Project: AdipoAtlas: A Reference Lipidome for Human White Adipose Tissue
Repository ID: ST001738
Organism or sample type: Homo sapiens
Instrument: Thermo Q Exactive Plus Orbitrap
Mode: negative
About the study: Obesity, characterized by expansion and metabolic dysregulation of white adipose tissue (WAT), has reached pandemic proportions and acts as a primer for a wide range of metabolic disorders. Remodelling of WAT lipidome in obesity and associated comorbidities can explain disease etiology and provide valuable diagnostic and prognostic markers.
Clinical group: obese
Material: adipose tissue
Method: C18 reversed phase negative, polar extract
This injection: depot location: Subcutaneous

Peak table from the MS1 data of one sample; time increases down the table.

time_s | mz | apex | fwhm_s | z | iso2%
1645 | 112.983 | 6.3e4 | 5 | - | -
1646 | 588.898 | 1.1e6 | 159 | 1 | 5
1646 | 504.864 | 1.5e5 | 127 | - | -
1646 | 708.826 | 6.7e4 | 56 | - | -
1646 | 469.873 | 3.6e4 | 76 | - | -
1646 | 205.014 | 3.6e4 | 18 | - | -
1646 | 724.872 | 2.7e5 | 159 | - | -
1646 | 368.889 | 1.7e5 | 126 | - | -
1646 | 370.886 | 6.1e4 | 107 | - | -
1646 | 265.875 | 4.6e4 | 64 | - | -
1646 | 406.880 | 3.3e4 | 42 | - | -
1647 | 656.885 | 4.8e5 | 159 | 1 | -
1647 | 792.860 | 1.5e5 | 159 | 1 | -
1647 | 572.851 | 1.4e5 | 116 | - | -
1647 | 860.847 | 9.9e4 | 6 | - | -
1647 | 386.939 | 6.3e4 | 161 | - | -
1647 | 922.818 | 4.9e4 | 7 | - | -
1647 | 299.919 | 4.8e4 | 292 | - | -
1647 | 990.805 | 4.1e4 | 6 | - | -
1647 | 719.858 | 3.7e4 | 7 | - | -
1648 | 740.846 | 7.7e4 | 8 | - | -
1648 | 594.854 | 7.5e4 | 7 | - | -
1648 | 401.885 | 6.2e4 | 92 | - | -
1648 | 808.834 | 5.7e4 | 7 | - | -
1648 | 918.805 | 4.2e4 | 6 | - | -
1648 | 582.881 | 6.1e5 | 76 | 1 | 4
1648 | 650.868 | 3.6e5 | 58 | 1 | 5
1648 | 536.884 | 2.2e5 | 160 | 1 | 8
1648 | 468.896 | 2.0e5 | 163 | 1 | -
1648 | 566.903 | 1.8e5 | 159 | - | -
1648 | 604.872 | 1.7e5 | 158 | - | -
1648 | 400.909 | 1.6e5 | 161 | - | -
1648 | 672.859 | 9.9e4 | 56 | - | -
1648 | 402.885 | 9.3e4 | 19 | - | -
1648 | 854.830 | 9.2e4 | 7 | - | -
1648 | 702.878 | 7.5e4 | 6 | - | -
1648 | 264.934 | 6.2e4 | 51 | - | -
1648 | 506.861 | 5.5e4 | 66 | - | -
1648 | 928.834 | 5.4e4 | 8 | - | -
1648 | 734.830 | 5.4e4 | 6 | - | -
1648 | 776.814 | 5.3e4 | 50 | - | -
1648 | 335.896 | 4.1e4 | 51 | - | -
1649 | 430.928 | 3.2e5 | 145 | 1 | 15
1649 | 718.855 | 2.2e5 | 29 | - | -
1649 | 786.843 | 1.6e5 | 6 | - | -
1649 | 634.891 | 1.1e5 | 16 | 1 | -
1649 | 526.866 | 1.0e5 | 10 | - | -
1649 | 396.891 | 4.7e4 | 12 | - | -
1649 | 379.931 | 4.0e4 | 20 | - | -
1649 | 312.875 | 3.7e4 | 92 | - | -
1649 | 514.893 | 8.7e5 | 77 | 1 | -
1649 | 498.916 | 2.2e5 | 159 | 1 | 14
1649 | 352.912 | 1.3e5 | 161 | - | -
1649 | 332.922 | 1.2e5 | 238 | - | -
1649 | 598.855 | 1.1e5 | 5 | - | -
1649 | 458.879 | 1.1e5 | 78 | - | -
1649 | 333.898 | 9.0e4 | 121 | - | -
1649 | 128.959 | 6.9e4 | 10 | - | -
1649 | 662.842 | 5.1e4 | 6 | - | -
1649 | 844.801 | 4.5e4 | 7 | - | -
1649 | 380.923 | 4.0e4 | 8 | - | -
1649 | 860.787 | 3.9e4 | 6 | - | -
1649 | 311.944 | 3.3e4 | 7 | - | -
1650 | 146.961 | 5.7e5 | 4 | - | -
1650 | 390.892 | 1.3e5 | 44 | - | -
1650 | 696.861 | 8.0e4 | 4 | - | -
1650 | 666.842 | 7.7e4 | 6 | - | -
1650 | 404.882 | 5.0e4 | 25 | - | -
1650 | 567.905 | 4.5e4 | 34 | - | -
1650 | 802.817 | 4.0e4 | 6 | - | -
1650 | 764.848 | 3.5e4 | 5 | - | -
1650 | 928.774 | 3.4e4 | 6 | - | -
1650 | 294.953 | 1.0e6 | 6 | 1 | 14
1650 | 446.906 | 9.1e5 | 62 | 1 | 4
1650 | 159.979 | 4.6e5 | 5 | 1 | 5
1650 | 136.862 | 3.6e5 | 11 | - | -
1650 | 114.989 | 3.0e5 | 6 | 1 | 13
1650 | 130.983 | 3.0e5 | 6 | 1 | 12
1650 | 254.917 | 2.3e5 | 8 | - | -
1650 | 186.929 | 2.2e5 | 6 | - | -
1650 | 227.967 | 2.2e5 | 6 | 1 | -
1650 | 322.904 | 1.8e5 | 20 | - | -
1650 | 530.867 | 1.3e5 | 5 | - | -
1650 | 462.880 | 1.1e5 | 5 | - | -
1650 | 164.947 | 1.0e5 | 6 | - | -
1650 | 174.952 | 8.2e4 | 6 | - | -
1650 | 656.825 | 7.3e4 | 3 | - | -
1650 | 284.924 | 7.1e4 | 59 | - | -
1650 | 724.813 | 5.7e4 | 4 | - | -
1650 | 354.909 | 5.4e4 | 153 | - | -
1650 | 848.813 | 5.2e4 | 5 | - | -
1650 | 363.774 | 5.1e4 | 4 | - | -
1650 | 792.799 | 4.4e4 | 5 | - | -
1650 | 361.776 | 3.9e4 | 5 | - | -
1650 | 286.922 | 3.4e4 | 8 | - | -
1650 | 476.921 | 3.4e4 | 4 | - | -
1650 | 544.909 | 3.3e4 | 5 | - | -
1650 | 104.035 | 3.3e4 | 3 | - | -
1651 | 230.766 | 1.0e6 | 2 | - | -
1651 | 560.886 | 2.1e5 | 4 | 1 | -
1651 | 712.838 | 1.4e5 | 5 | 1 | -
1651 | 628.874 | 1.2e5 | 4 | 1 | -
1651 | 300.902 | 1.2e5 | 101 | - | -
1651 | 520.849 | 1.1e5 | 4 | - | -
1651 | 394.892 | 1.1e5 | 4 | - | -
1651 | 148.950 | 9.5e4 | 6 | - | -
1651 | 588.837 | 8.9e4 | 3 | - | -
1651 | 216.937 | 8.8e4 | 15 | - | -
1651 | 780.826 | 8.6e4 | 5 | - | -
1651 | 408.934 | 7.5e4 | 4 | - | -
1651 | 660.825 | 6.6e4 | 4 | - | -
1651 | 218.934 | 4.6e4 | 5 | - | -
1651 | 368.897 | 4.6e4 | 4 | - | -
1651 | 300.910 | 4.5e4 | 4 | - | -
1651 | 786.783 | 4.4e4 | 2 | - | -
1651 | 314.924 | 4.1e4 | 4 | - | -
1651 | 243.956 | 3.7e4 | 4 | - | -
1651 | 288.900 | 3.6e4 | 21 | - | -
1651 | 576.864 | 5.6e5 | 4 | 1 | -
1651 | 424.911 | 3.6e5 | 4 | 1 | 11
1651 | 138.860 | 3.1e5 | 6 | - | -
1651 | 644.851 | 2.8e5 | 4 | 1 | -
1651 | 492.899 | 2.7e5 | 4 | 1 | -
1651 | 384.875 | 1.8e5 | 4 | - | -
1651 | 452.862 | 1.2e5 | 4 | - | -
1651 | 650.808 | 1.2e5 | 3 | - | -
1651 | 690.844 | 8.1e4 | 3 | - | -
1651 | 718.795 | 7.0e4 | 4 | - | -
1651 | 246.936 | 6.1e4 | 5 | - | -
1651 | 566.834 | 5.8e4 | 4 | - | -
1651 | 175.969 | 5.2e4 | 5 | - | -
1651 | 174.949 | 5.1e4 | 11 | - | -
1651 | 259.933 | 5.1e4 | 6 | - | -
1651 | 842.796 | 4.6e4 | 3 | - | -
1651 | 170.833 | 4.1e4 | 3 | - | -
1651 | 758.831 | 4.1e4 | 3 | - | -
1651 | 728.812 | 4.1e4 | 3 | - | -
1651 | 362.880 | 4.1e4 | 6 | - | -
1651 | 180.862 | 4.1e4 | 7 | - | -
1651 | 302.899 | 4.0e4 | 26 | - | -
1651 | 498.855 | 3.8e4 | 3 | - | -
1651 | 910.783 | 3.5e4 | 2 | - | -
1651 | 164.928 | 3.5e4 | 4 | - | -
1651 | 463.856 | 3.4e4 | 5 | - | -
1651 | 340.946 | 3.4e4 | 4 | - | -
1652 | 508.876 | 9.1e5 | 4 | 1 | -
1652 | 142.896 | 2.9e5 | 3 | - | -
1652 | 706.822 | 2.4e5 | 4 | - | -
1652 | 316.887 | 2.3e5 | 4 | - | -
1652 | 514.832 | 1.9e5 | 4 | - | -
1652 | 238.757 | 1.6e5 | 4 | - | -
1652 | 622.857 | 1.6e5 | 3 | 1 | -
1652 | 582.820 | 1.5e5 | 3 | - | -
1652 | 524.850 | 1.1e5 | 4 | - | -
1652 | 774.809 | 9.6e4 | 3 | - | -
1652 | 780.765 | 9.0e4 | 3 | - | -
1652 | 592.838 | 8.9e4 | 3 | - | -
1652 | 498.847 | 8.6e4 | 3 | - | -
1652 | 430.867 | 6.3e4 | 3 | - | -
1652 | 848.752 | 5.2e4 | 2 | - | -
1652 | 722.795 | 4.9e4 | 5 | - | -
1652 | 382.911 | 4.2e4 | 7 | - | -
1652 | 512.869 | 4.0e4 | 4 | - | -
1652 | 169.834 | 4.0e4 | 5 | - | -
1652 | 598.794 | 4.0e4 | 2 | - | -
1652 | 167.837 | 3.5e4 | 4 | - | -
1652 | 236.759 | 7.7e5 | 4 | - | -
1652 | 638.834 | 5.5e5 | 5 | 1 | -
1652 | 356.924 | 3.6e5 | 6 | 1 | 13
1652 | 272.959 | 3.6e5 | 4 | 1 | 32
1652 | 248.900 | 3.4e5 | 9 | - | -
1652 | 554.869 | 2.2e5 | 4 | 1 | -
1652 | 644.791 | 1.7e5 | 5 | - | -
1652 | 712.778 | 1.2e5 | 3 | - | -
1652 | 456.863 | 1.1e5 | 5 | - | -
1652 | 278.907 | 9.5e4 | 5 | - | -
1652 | 836.779 | 7.6e4 | 4 | - | -
1652 | 430.860 | 7.1e4 | 5 | - | -
1652 | 280.905 | 5.0e4 | 4 | - | -
1652 | 904.766 | 4.2e4 | 2 | - | -
1652 | 642.827 | 3.9e4 | 5 | - | -
1652 | 978.710 | 3.8e4 | 2 | - | -
1652 | 326.905 | 3.7e4 | 5 | - | -
1652 | 910.723 | 3.6e4 | 3 | - | -
1652 | 262.930 | 3.4e4 | 3 | - | -
1652 | 322.844 | 3.3e4 | 2 | - | -
1653 | 332.660 | 3.3e5 | 6 | - | -
1653 | 330.662 | 3.0e5 | 6 | - | -
1653 | 446.845 | 2.1e5 | 6 | - | -
1653 | 334.658 | 1.9e5 | 6 | - | -
1653 | 289.937 | 1.7e5 | 7 | - | -
1653 | 328.665 | 1.4e5 | 6 | - | -
1653 | 174.952 | 1.3e5 | 7 | - | -
1653 | 654.808 | 9.6e4 | 5 | - | -
1653 | 684.827 | 8.2e4 | 5 | - | -
1653 | 336.655 | 8.1e4 | 6 | - | -
1653 | 444.882 | 7.5e4 | 4 | - | -
1653 | 362.872 | 7.1e4 | 7 | - | -
1653 | 842.736 | 7.0e4 | 3 | - | -
1653 | 305.926 | 6.2e4 | 5 | - | -
1653 | 560.826 | 5.1e4 | 6 | - | -
1653 | 560.817 | 4.9e4 | 4 | - | -
1653 | 752.814 | 4.9e4 | 3 | - | -
1653 | 690.784 | 4.9e4 | 3 | - | -
1653 | 140.898 | 3.9e4 | 5 | - | -
1653 | 452.802 | 3.6e4 | 5 | - | -
1653 | 570.847 | 1.1e6 | 6 | 1 | -
1653 | 576.803 | 3.0e5 | 7 | 1 | -
1653 | 486.882 | 2.6e5 | 6 | 1 | 18
1653 | 768.792 | 1.7e5 | 5 | 1 | -
1653 | 586.821 | 1.3e5 | 6 | - | -
1653 | 774.748 | 1.1e5 | 6 | - | -
1653 | 574.839 | 8.6e4 | 6 | - | -
1653 | 898.750 | 7.4e4 | 6 | - | -
1653 | 388.875 | 4.9e4 | 10 | - | -
1653 | 1034.663 | 4.6e4 | 6 | - | -
1653 | 731.790 | 4.5e4 | 6 | - | -
1653 | 492.838 | 4.4e4 | 7 | - | -
1653 | 294.892 | 4.4e4 | 6 | - | -
1653 | 402.917 | 3.9e4 | 5 | - | -
1653 | 390.874 | 3.9e4 | 9 | - | -
1653 | 592.777 | 3.7e4 | 5 | - | -
1654 | 134.866 | 8.7e5 | 11 | - | -
1654 | 700.805 | 4.0e5 | 7 | 1 | -
1654 | 418.894 | 3.2e5 | 7 | 1 | 21
1654 | 378.858 | 3.0e5 | 10 | - | -
1654 | 294.885 | 2.2e5 | 7 | - | -
1654 | 616.840 | 1.4e5 | 6 | 1 | -
1654 | 144.894 | 1.2e5 | 61 | - | -
1654 | 376.894 | 8.6e4 | 8 | - | -
1654 | 174.959 | 7.0e4 | 7 | - | -
1654 | 123.902 | 5.1e4 | 29 | - | -
1654 | 622.796 | 4.7e4 | 2 | - | -
1654 | 424.843 | 4.6e4 | 7 | - | -
1654 | 550.814 | 4.4e4 | 10 | - | -
1654 | 424.851 | 4.3e4 | 5 | - | -
1654 | 384.814 | 4.1e4 | 9 | - | -
1654 | 292.929 | 4.0e4 | 7 | - | -
1654 | 223.798 | 3.9e4 | 8 | - | -
1654 | 746.798 | 3.7e4 | 6 | - | -
1654 | 704.797 | 3.6e4 | 5 | - | -
1654 | 1028.707 | 3.4e4 | 5 | - | -
1654 | 178.978 | 3.5e5 | 4 | - | -
1654 | 508.816 | 3.1e5 | 9 | 1 | 9
1654 | 836.719 | 9.7e4 | 8 | - | -
1654 | 514.772 | 6.4e4 | 8 | - | -
1654 | 218.982 | 5.7e4 | 15 | - | -
1654 | 492.830 | 5.6e4 | 5 | - | -
1654 | 192.929 | 5.0e4 | 14 | - | -
1654 | 680.772 | 3.8e4 | 8 | - | -
1654 | 554.808 | 3.8e4 | 7 | - | -
1654 | 334.893 | 3.5e4 | 8 | - | -
1654 | 389.891 | 3.3e4 | 9 | - | -
1655 | 632.817 | 7.6e5 | 8 | 1 | -
1655 | 308.907 | 3.2e5 | 10 | - | -
1655 | 202.798 | 2.7e5 | 12 | - | -
1655 | 638.774 | 2.6e5 | 8 | 1 | -
1655 | 830.763 | 1.6e5 | 7 | 1 | -
1655 | 174.960 | 1.5e5 | 10 | - | -
1655 | 506.852 | 1.0e5 | 8 | - | -
1655 | 548.816 | 1.0e5 | 9 | - | -
1655 | 322.887 | 9.3e4 | 11 | - | -
1655 | 568.823 | 7.4e4 | 7 | - | -
1655 | 246.788 | 6.5e4 | 12 | - | -
1655 | 296.882 | 6.2e4 | 9 | - | -
1655 | 418.858 | 4.8e4 | 50 | - | -
1655 | 212.882 | 4.6e4 | 15 | - | -
1655 | 348.940 | 4.5e4 | 9 | - | -
1655 | 520.832 | 4.3e4 | 8 | - | -
1655 | 570.816 | 4.2e4 | 4 | - | -
1655 | 436.868 | 4.0e4 | 10 | - | -
1655 | 302.694 | 4.0e4 | 8 | - | -
1655 | 100.904 | 8.4e5 | 17 | - | -
1655 | 174.871 | 5.5e5 | 3 | - | -
1655 | 244.790 | 2.5e5 | 15 | - | -
1655 | 762.775 | 2.5e5 | 7 | 1 | -
1655 | 298.699 | 1.7e5 | 26 | - | -
1655 | 342.689 | 1.7e5 | 11 | - | -
1655 | 706.761 | 1.7e5 | 7 | - | -
1655 | 480.829 | 1.6e5 | 13 | - | -
1655 | 130.966 | 1.3e5 | 9 | - | -
1655 | 187.839 | 1.2e5 | 14 | - | -
1655 | 294.704 | 1.2e5 | 14 | - | -
1655 | 548.852 | 1.2e5 | 6 | 1 | -
1655 | 768.732 | 1.1e5 | 8 | - | -
1655 | 678.774 | 8.8e4 | 8 | - | -
1655 | 518.833 | 8.3e4 | 10 | - | -
1655 | 904.706 | 7.1e4 | 5 | - | -
1655 | 716.778 | 5.8e4 | 6 | - | -
1655 | 648.791 | 5.4e4 | 8 | - | -
1655 | 582.759 | 5.2e4 | 7 | - | -
1655 | 966.676 | 5.2e4 | 8 | - | -
1655 | 204.796 | 4.9e4 | 11 | - | -
1655 | 314.900 | 4.0e4 | 12 | - | -
1655 | 598.823 | 3.8e4 | 6 | - | -
1655 | 446.785 | 3.4e4 | 9 | - | -
1655 | 319.889 | 3.4e4 | 10 | - | -
1655 | 669.789 | 3.3e4 | 5 | - | -
1655 | 398.862 | 3.3e4 | 5 | - | -
1656 | 102.902 | 5.1e5 | 6 | - | -
1656 | 242.793 | 4.7e5 | 15 | - | -
1656 | 189.008 | 3.2e5 | 10 | - | -
1656 | 144.895 | 1.6e5 | 59 | - | -
1656 | 300.697 | 1.0e5 | 9 | - | -
1656 | 221.025 | 7.4e4 | 22 | - | -
1656 | 636.810 | 6.6e4 | 8 | - | -
1656 | 182.946 | 6.2e4 | 12 | - | -
1656 | 1090.676 | 4.4e4 | 3 | - | -
1656 | 700.774 | 3.5e4 | 4 | - | -
1656 | 296.701 | 2.2e5 | 11 | - | -
1656 | 340.691 | 1.8e5 | 23 | - | -
1656 | 321.904 | 1.3e5 | 10 | - | -
1656 | 344.686 | 9.1e4 | 11 | - | -
1656 | 189.838 | 8.3e4 | 12 | - | -
1656 | 312.903 | 7.1e4 | 13 | - | -
1656 | 960.720 | 6.6e4 | 7 | - | -
1656 | 674.755 | 5.8e4 | 8 | - | -
1656 | 452.845 | 5.3e4 | 8 | - | -
1656 | 304.905 | 4.9e4 | 8 | - | -
1656 | 697.796 | 4.7e4 | 7 | - | -
1656 | 1022.690 | 4.6e4 | 7 | - | -
1656 | 802.715 | 4.6e4 | 8 | - | -
1656 | 601.802 | 4.5e4 | 5 | - | -
1656 | 830.702 | 4.3e4 | 8 | - | -
1656 | 1028.647 | 3.5e4 | 7 | - | -
1656 | 318.852 | 3.5e4 | 13 | - | -
1657 | 100.905 | 1.1e6 | 22 | - | -
1657 | 240.795 | 4.1e5 | 15 | - | -
1657 | 610.787 | 2.3e5 | 9 | 1 | 48
1657 | 694.788 | 2.2e5 | 7 | 1 | -
1657 | 438.865 | 1.3e5 | 9 | - | -
1657 | 892.733 | 1.3e5 | 7 | 1 | -
1657 | 324.882 | 4.9e4 | 9 | - | -
1657 | 644.730 | 4.5e4 | 9 | - | -
1657 | 396.863 | 4.3e4 | 9 | - | -
1657 | 243.856 | 3.7e4 | 15 | - | -
1657 | 629.809 | 3.6e4 | 3 | - | -
1657 | 346.684 | 3.3e4 | 11 | - | -
1657 | 564.830 | 6.7e5 | 8 | 1 | 4
1657 | 102.902 | 5.2e5 | 36 | - | -
1657 | 310.870 | 4.1e5 | 11 | - | -
1657 | 142.896 | 3.8e5 | 8 | - | -
1657 | 440.828 | 2.8e5 | 9 | - | -
1657 | 570.786 | 1.8e5 | 9 | - | -
1657 | 155.877 | 1.8e5 | 16 | - | -
1657 | 824.746 | 1.1e5 | 7 | - | -
1657 | 323.885 | 7.3e4 | 8 | - | -
1657 | 486.785 | 6.2e4 | 18 | - | -
1657 | 742.743 | 5.0e4 | 8 | - | -
1657 | 177.952 | 4.1e4 | 13 | - | -
1657 | 1096.634 | 3.6e4 | 9 | - | -
1657 | 870.702 | 3.6e4 | 9 | - | -
1658 | 178.949 | 5.3e5 | 14 | 1 | -
1658 | 178.978 | 5.2e5 | 4 | - | -
1658 | 542.799 | 2.6e5 | 9 | - | -
1658 | 544.797 | 1.4e5 | 10 | - | -
1658 | 462.834 | 6.2e4 | 8 | - | -
1658 | 304.906 | 4.8e4 | 9 | - | -
1658 | 663.802 | 4.5e4 | 8 | - | -
1658 | 530.821 | 4.3e4 | 7 | - | -
1658 | 774.688 | 3.3e4 | 4 | - | -
1658 | 149.937 | 3.3e4 | 12 | - | -
1658 | 206.834 | 1.1e6 | 10 | - | -
1658 | 176.960 | 3.2e5 | 12 | - | -
1658 | 174.961 | 1.2e5 | 2 | - | -
1658 | 740.744 | 1.0e5 | 8 | - | -
1658 | 338.693 | 9.6e4 | 10 | - | -
1658 | 655.784 | 7.9e4 | 13 | - | -
1658 | 700.744 | 7.7e4 | 8 | - | -
1658 | 588.797 | 4.4e4 | 8 | - | -
1659 | 172.873 | 1.0e6 | 5 | - | -
1659 | 672.757 | 1.1e5 | 7 | 1 | -
1659 | 528.822 | 5.8e4 | 9 | - | -
1659 | 548.756 | 5.4e4 | 10 | - | -
1659 | 616.743 | 5.0e4 | 11 | - | -
1659 | 304.907 | 4.3e4 | 2 | - | -
1659 | 150.954 | 3.7e4 | 13 | - | -
1659 | 898.689 | 6.9e4 | 8 | - | -
1659 | 482.827 | 6.7e4 | 13 | - | -
1659 | 157.931 | 4.0e4 | 12 | - | -
1659 | 241.858 | 3.9e4 | 13 | - | -
1659 | 658.780 | 3.7e4 | 8 | - | -
1659 | 543.802 | 3.3e4 | 8 | - | -
1660 | 208.832 | 9.4e5 | 21 | - | -
1660 | 412.841 | 5.5e5 | 12 | 1 | 52
1660 | 328.880 | 5.3e5 | 10 | 1 | 60
1660 | 166.841 | 2.7e5 | 16 | - | -
1660 | 250.824 | 2.7e5 | 22 | - | -
1660 | 153.878 | 2.3e5 | 16 | - | -
1660 | 180.912 | 2.1e5 | 26 | - | -
1660 | 458.838 | 1.8e5 | 8 | - | -
1660 | 114.939 | 1.4e5 | 13 | - | -
1660 | 197.868 | 1.2e5 | 16 | - | -
1660 | 254.819 | 1.2e5 | 16 | - | -
1660 | 460.835 | 8.7e4 | 8 | - | -
1660 | 118.966 | 8.3e4 | 11 | - | -
1660 | 656.784 | 7.2e4 | 6 | - | -
1660 | 398.864 | 4.0e4 | 4 | - | -
1660 | 320.849 | 3.6e4 | 13 | - | -
1660 | 284.891 | 3.5e4 | 11 | - | -
